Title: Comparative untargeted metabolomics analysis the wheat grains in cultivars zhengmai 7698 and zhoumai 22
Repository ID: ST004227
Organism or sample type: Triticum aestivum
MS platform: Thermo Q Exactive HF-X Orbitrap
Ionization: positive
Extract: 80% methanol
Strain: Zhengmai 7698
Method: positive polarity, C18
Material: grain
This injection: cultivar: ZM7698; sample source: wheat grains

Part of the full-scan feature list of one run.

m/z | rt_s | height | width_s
338.2663 | 422 | 1.1e7 | 10
297.1856 | 422 | 7.2e6 | 41
451.2091 | 422 | 3.5e6 | 8
567.2927 | 423 | 1.6e7 | 5
430.3675 | 423 | 4.3e6 | 4
383.2774 | 423 | 3.7e6 | 5
253.1410 | 423 | 9.5e6 | 4
351.2137 | 423 | 7.1e6 | 10
223.0637 | 424 | 1.2e7 | 5
361.2347 | 424 | 5.5e6 | 14
367.2818 | 425 | 7.9e6 | 5
489.0709 | 426 | 4.8e6 | 5
374.2333 | 426 | 9.3e6 | 5
493.2800 | 426 | 7.9e6 | 5
537.2447 | 426 | 5.4e6 | 5
531.2368 | 426 | 3.9e6 | 5
352.2522 | 426 | 3.7e6 | 4
290.2089 | 427 | 1.6e7 | 10
363.2504 | 427 | 1.0e7 | 8
317.1721 | 428 | 3.6e6 | 5
331.1879 | 429 | 9.0e6 | 6
365.2663 | 429 | 9.8e6 | 7
389.2297 | 429 | 4.7e6 | 7
185.0421 | 429 | 4.4e6 | 219
637.4798 | 429 | 3.8e6 | 51
302.3053 | 430 | 1.3e7 | 5
357.2013 | 430 | 5.3e6 | 7
346.3316 | 430 | 4.6e6 | 4
301.1774 | 431 | 2.5e7 | 4
323.1594 | 431 | 5.4e6 | 4
555.3132 | 431 | 4.5e6 | 6
385.2255 | 431 | 4.0e6 | 4
391.2454 | 432 | 2.2e7 | 5
359.2172 | 432 | 1.1e7 | 5
277.1797 | 432 | 9.2e6 | 4
279.2319 | 432 | 7.8e6 | 5
265.1775 | 432 | 6.4e6 | 5
269.1723 | 432 | 3.4e6 | 4
299.1618 | 432 | 1.7e7 | 4
311.2012 | 432 | 6.1e6 | 47
227.1156 | 432 | 5.7e6 | 140
360.2506 | 432 | 3.3e6 | 6
272.2583 | 434 | 2.2e7 | 5
367.2454 | 434 | 5.4e6 | 9
241.1774 | 434 | 5.2e6 | 4
257.1512 | 435 | 1.6e7 | 4
345.2747 | 435 | 6.3e6 | 4
183.1356 | 435 | 5.6e6 | 4
444.3834 | 435 | 8.9e6 | 5
574.3115 | 435 | 4.5e6 | 5
558.3164 | 435 | 4.5e6 | 7
552.3293 | 435 | 3.5e6 | 6
220.1672 | 437 | 9.2e6 | 4
198.1853 | 437 | 6.7e6 | 5
362.2663 | 437 | 5.1e6 | 7
338.3026 | 437 | 4.2e6 | 5
288.1933 | 438 | 5.5e6 | 5
271.1667 | 438 | 2.3e7 | 4
298.2739 | 438 | 9.5e6 | 9
313.1774 | 438 | 3.6e6 | 12
350.2663 | 439 | 4.2e6 | 26
350.2092 | 439 | 4.0e6 | 9
258.2792 | 439 | 3.5e6 | 7
278.2478 | 440 | 1.5e7 | 10
289.1751 | 440 | 7.1e6 | 5
395.2767 | 440 | 6.6e6 | 5
265.1774 | 440 | 5.4e6 | 5
245.1748 | 440 | 4.6e6 | 4
295.1879 | 440 | 4.2e6 | 5
208.1673 | 441 | 1.8e7 | 4
246.1465 | 441 | 1.3e7 | 5
389.2660 | 441 | 9.3e6 | 5
332.2194 | 441 | 6.5e6 | 6
329.3160 | 441 | 3.4e6 | 4
365.2773 | 442 | 2.2e7 | 5
343.2953 | 442 | 9.3e6 | 5
240.2321 | 442 | 8.6e6 | 5
351.0904 | 444 | 1.5e7 | 47
415.3567 | 444 | 3.6e6 | 22
339.2506 | 444 | 5.7e6 | 7
332.3157 | 444 | 5.6e6 | 5
274.1776 | 444 | 4.8e6 | 4
272.2947 | 445 | 1.0e7 | 5
479.2972 | 445 | 4.9e6 | 5
437.3388 | 445 | 1.0e7 | 22
351.2513 | 446 | 4.0e6 | 8
306.2790 | 446 | 9.1e6 | 100
279.1590 | 447 | 2.3e7 | 9
317.1148 | 447 | 6.8e6 | 9
763.5073 | 448 | 4.6e6 | 80
511.3031 | 448 | 4.1e6 | 19
338.3026 | 448 | 9.3e6 | 4
289.1748 | 448 | 8.0e6 | 4
409.2559 | 448 | 5.6e6 | 5
291.2293 | 448 | 4.8e6 | 6
873.4787 | 449 | 4.8e6 | 69
191.0855 | 449 | 1.2e7 | 4
262.1777 | 449 | 7.9e6 | 5
277.1198 | 449 | 7.5e6 | 4
150.0155 | 449 | 5.0e6 | 149
